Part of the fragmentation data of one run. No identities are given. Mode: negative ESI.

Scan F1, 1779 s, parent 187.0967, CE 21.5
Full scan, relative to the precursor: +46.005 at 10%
S [over 30%] at m/z 187.0967 / 125.0958.
M [5 to 30%] at m/z 159.8926 / 143.8974 / 158.8921 / 142.8970.
W [up to 5%] at m/z 117.9516 / 130.8692.

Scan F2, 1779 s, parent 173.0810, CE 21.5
S [over 30%] at m/z 173.0809 / 111.0802.
M [5 to 30%] at m/z 112.9841 / 78.9528 / 129.8779 / 76.9573 / 125.0169.
W [up to 5%] at m/z 145.0859 / 126.9977 / 53.0648 / 55.9632.

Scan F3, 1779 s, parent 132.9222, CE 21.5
S [over 30%] at m/z 115.9193.
M [5 to 30%] at m/z 132.9220 / 100.9322.

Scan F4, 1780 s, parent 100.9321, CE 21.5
S [over 30%] at m/z 100.9321 / 100.9446 / 100.9245.
M [5 to 30%] at m/z 99.9242.
W [up to 5%] at m/z 100.0021.

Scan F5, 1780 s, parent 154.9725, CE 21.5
S [over 30%] at m/z 112.9842.
M [5 to 30%] at m/z 60.9856 / 68.9942 / 58.9900.

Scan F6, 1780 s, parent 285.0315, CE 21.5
S [over 30%] at m/z 252.8768.
M [5 to 30%] at m/z 112.9841 / 158.8895.

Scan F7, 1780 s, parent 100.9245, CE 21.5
S [over 30%] at m/z 100.9244.
W [up to 5%] at m/z 91.9637 / 76.9309 / 99.0485.

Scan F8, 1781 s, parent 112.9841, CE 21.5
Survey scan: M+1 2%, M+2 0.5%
S [over 30%] at m/z 68.9942.
M [5 to 30%] at m/z 112.9842.

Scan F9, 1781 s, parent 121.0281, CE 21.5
S [over 30%] at m/z 121.0281.
W [up to 5%] at m/z 94.0282 / 111.8568 / 59.9424 / 67.0409 / 108.9296.

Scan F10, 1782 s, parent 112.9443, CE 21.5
S [over 30%] at m/z 68.9942.

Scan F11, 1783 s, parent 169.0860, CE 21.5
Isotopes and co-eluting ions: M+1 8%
S [over 30%] at m/z 125.0957 / 169.0861.
M [5 to 30%] at m/z 71.0487 / 134.8643 / 83.0488 / 134.8933.
W [up to 5%] at m/z 92.0549 / 134.8786 / 61.9540.

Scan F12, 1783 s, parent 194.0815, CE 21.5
S [over 30%] at m/z 194.0813 / 112.9840.
M [5 to 30%] at m/z 91.9297 / 161.8885 / 147.9197 / 162.8872 / 149.9356 / 101.0369 / 103.9298 / 105.9454 / 177.8588 / 93.9453 / 178.8569 / 92.9273.
W [up to 5%] at m/z 158.8453 / 109.9407 / 148.9169 / 119.9249 / 88.9711.

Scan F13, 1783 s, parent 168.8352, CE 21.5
S [over 30%] at m/z 125.0958 / 168.8351.
M [5 to 30%] at m/z 134.8643.
W [up to 5%] at m/z 112.8449 / 68.0258.

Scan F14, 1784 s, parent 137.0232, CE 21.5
S [over 30%] at m/z 93.0330 / 137.0231 / 93.0445.
M [5 to 30%] at m/z 108.0202 / 95.0252.

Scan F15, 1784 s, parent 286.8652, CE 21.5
S [over 30%] at m/z 254.8752.
M [5 to 30%] at m/z 160.8875.
W [up to 5%] at m/z 112.9841.

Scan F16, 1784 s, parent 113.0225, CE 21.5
S [over 30%] at m/z 68.9942.

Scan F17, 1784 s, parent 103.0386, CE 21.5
S [over 30%] at m/z 57.0331 / 59.0486.
M [5 to 30%] at m/z 103.0386 / 97.9495 / 60.0306.

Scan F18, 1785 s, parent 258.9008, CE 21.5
S [over 30%] at m/z 200.8582 / 164.8882.
M [5 to 30%] at m/z 70.9269 / 226.8085 / 112.9839 / 98.0561.
W [up to 5%] at m/z 148.8430 / 79.0873 / 211.2045.

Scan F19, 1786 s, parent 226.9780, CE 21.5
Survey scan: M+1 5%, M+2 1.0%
S [over 30%] at m/z 112.9841.
M [5 to 30%] at m/z 68.9942.

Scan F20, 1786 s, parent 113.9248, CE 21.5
S [over 30%] at m/z 68.9942 / 69.9975.
M [5 to 30%] at m/z 113.9248.
W [up to 5%] at m/z 97.9299.

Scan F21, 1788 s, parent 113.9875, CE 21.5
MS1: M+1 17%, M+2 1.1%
S [over 30%] at m/z 68.9942 / 69.9976.
M [5 to 30%] at m/z 113.9875.
W [up to 5%] at m/z 97.9298 / 59.0485.

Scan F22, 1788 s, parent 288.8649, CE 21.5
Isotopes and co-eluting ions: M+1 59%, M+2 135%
S [over 30%] at m/z 256.8749.
M [5 to 30%] at m/z 162.8873.

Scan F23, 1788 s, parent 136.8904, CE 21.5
S [over 30%] at m/z 136.8904.
M [5 to 30%] at m/z 93.0332 / 93.0442.
W [up to 5%] at m/z 115.8786 / 81.0189 / 87.9602.

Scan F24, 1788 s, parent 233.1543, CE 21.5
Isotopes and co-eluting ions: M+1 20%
S [over 30%] at m/z 233.1543.
M [5 to 30%] at m/z 138.9987 / 112.9842 / 200.9393 / 201.9400.
W [up to 5%] at m/z 188.9414 / 83.0485 / 159.8928 / 137.0029 / 200.9010 / 109.9755 / 157.8842 / 53.0294.

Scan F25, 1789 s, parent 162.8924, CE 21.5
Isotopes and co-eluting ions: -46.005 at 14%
S [over 30%] at m/z 162.8926.
M [5 to 30%] at m/z 119.0491 / 101.9225.
W [up to 5%] at m/z 118.9923 / 83.0202 / 112.0284.

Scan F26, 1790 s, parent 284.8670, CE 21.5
S [over 30%] at m/z 252.8769.
M [5 to 30%] at m/z 112.9843 / 158.8891.

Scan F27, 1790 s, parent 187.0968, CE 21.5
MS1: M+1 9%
S [over 30%] at m/z 187.0967 / 125.0958.
M [5 to 30%] at m/z 159.8928 / 158.8918 / 143.8974 / 142.8968 / 99.9241.
W [up to 5%] at m/z 110.8698 / 142.8347.

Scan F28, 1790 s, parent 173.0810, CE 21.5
S [over 30%] at m/z 173.0808 / 111.0800 / 69.9524.
M [5 to 30%] at m/z 69.9481 / 112.9840 / 78.9532 / 129.8778 / 127.1112 / 59.0123 / 129.1266.

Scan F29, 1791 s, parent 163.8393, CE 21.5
S [over 30%] at m/z 163.8392.
W [up to 5%] at m/z 57.9520.

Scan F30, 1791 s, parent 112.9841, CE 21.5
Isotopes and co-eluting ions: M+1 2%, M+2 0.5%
S [over 30%] at m/z 68.9942.
M [5 to 30%] at m/z 112.9842.

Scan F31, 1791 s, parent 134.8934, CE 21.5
S [over 30%] at m/z 134.8933.
W [up to 5%] at m/z 70.6284 / 70.6328 / 117.9175.

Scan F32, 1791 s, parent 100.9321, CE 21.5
S [over 30%] at m/z 100.9321.
W [up to 5%] at m/z 74.0841.

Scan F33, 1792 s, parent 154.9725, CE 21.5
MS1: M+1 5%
S [over 30%] at m/z 112.9841.
M [5 to 30%] at m/z 60.9856 / 68.9942 / 58.9899.

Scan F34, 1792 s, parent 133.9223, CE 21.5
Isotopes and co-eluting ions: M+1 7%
S [over 30%] at m/z 69.9400 / 116.9197.
M [5 to 30%] at m/z 133.9220.

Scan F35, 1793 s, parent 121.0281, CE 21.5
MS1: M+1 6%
S [over 30%] at m/z 121.0281.
M [5 to 30%] at m/z 70.9615 / 70.9657.
W [up to 5%] at m/z 94.0286 / 113.0624.

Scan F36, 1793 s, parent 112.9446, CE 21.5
S [over 30%] at m/z 68.9942.

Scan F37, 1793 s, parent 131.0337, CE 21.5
S [over 30%] at m/z 113.9245 / 87.0435 / 85.0645 / 99.9244 / 131.0333.
M [5 to 30%] at m/z 67.0338 / 127.9776 / 98.0915.

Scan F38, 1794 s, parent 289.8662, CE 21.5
S [over 30%] at m/z 257.8763.
M [5 to 30%] at m/z 163.8889.
W [up to 5%] at m/z 258.8754.

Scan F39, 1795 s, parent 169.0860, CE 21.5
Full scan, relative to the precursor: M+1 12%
S [over 30%] at m/z 125.0959 / 169.0858.
M [5 to 30%] at m/z 134.8642 / 71.0487.
W [up to 5%] at m/z 125.0590 / 134.8933.

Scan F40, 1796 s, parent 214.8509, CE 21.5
S [over 30%] at m/z 182.8588.
M [5 to 30%] at m/z 214.8493.

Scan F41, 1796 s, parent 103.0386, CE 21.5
S [over 30%] at m/z 57.0331.
M [5 to 30%] at m/z 59.0486 / 103.0387 / 61.9868 / 51.9253.

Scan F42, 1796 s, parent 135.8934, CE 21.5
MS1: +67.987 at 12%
S [over 30%] at m/z 135.8934.
M [5 to 30%] at m/z 71.2338 / 100.7333.
W [up to 5%] at m/z 80.8715 / 131.4818.

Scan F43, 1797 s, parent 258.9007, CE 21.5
S [over 30%] at m/z 200.8581 / 164.8879.
M [5 to 30%] at m/z 226.8080.

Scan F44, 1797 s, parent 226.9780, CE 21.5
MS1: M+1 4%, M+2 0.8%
S [over 30%] at m/z 112.9841.
M [5 to 30%] at m/z 68.9942.

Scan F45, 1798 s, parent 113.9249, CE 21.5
S [over 30%] at m/z 68.9942 / 69.9976 / 113.9247.
M [5 to 30%] at m/z 71.0833.
W [up to 5%] at m/z 97.9299.

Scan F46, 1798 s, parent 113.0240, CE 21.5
S [over 30%] at m/z 68.9942.

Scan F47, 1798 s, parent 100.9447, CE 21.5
S [over 30%] at m/z 100.9445.
W [up to 5%] at m/z 60.0242.

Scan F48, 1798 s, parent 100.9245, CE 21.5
S [over 30%] at m/z 100.9244.
W [up to 5%] at m/z 93.8649.

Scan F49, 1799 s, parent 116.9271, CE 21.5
S [over 30%] at m/z 116.9271.
M [5 to 30%] at m/z 99.9243.
W [up to 5%] at m/z 70.9071 / 100.9244 / 73.0278.

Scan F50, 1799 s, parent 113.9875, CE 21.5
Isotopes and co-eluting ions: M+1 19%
S [over 30%] at m/z 68.9942 / 69.9975.
M [5 to 30%] at m/z 113.9877 / 59.0486.
W [up to 5%] at m/z 57.0330.

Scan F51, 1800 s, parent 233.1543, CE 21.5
S [over 30%] at m/z 233.1543.
M [5 to 30%] at m/z 138.9987 / 112.9843 / 201.9400 / 200.9387 / 188.9419.
W [up to 5%] at m/z 201.8800 / 159.8926 / 137.0029 / 158.8923 / 99.0015 / 139.8943 / 81.9374 / 66.0474 / 62.9783 / 58.9215.

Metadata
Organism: Solanum lycopersicum
MS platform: Thermo Q Exactive Plus Orbitrap
Treatment: control (no waterlogging)
Method: C30 reversed phase, negative mode
Material: roots
Strain: Moneymaker
Extract: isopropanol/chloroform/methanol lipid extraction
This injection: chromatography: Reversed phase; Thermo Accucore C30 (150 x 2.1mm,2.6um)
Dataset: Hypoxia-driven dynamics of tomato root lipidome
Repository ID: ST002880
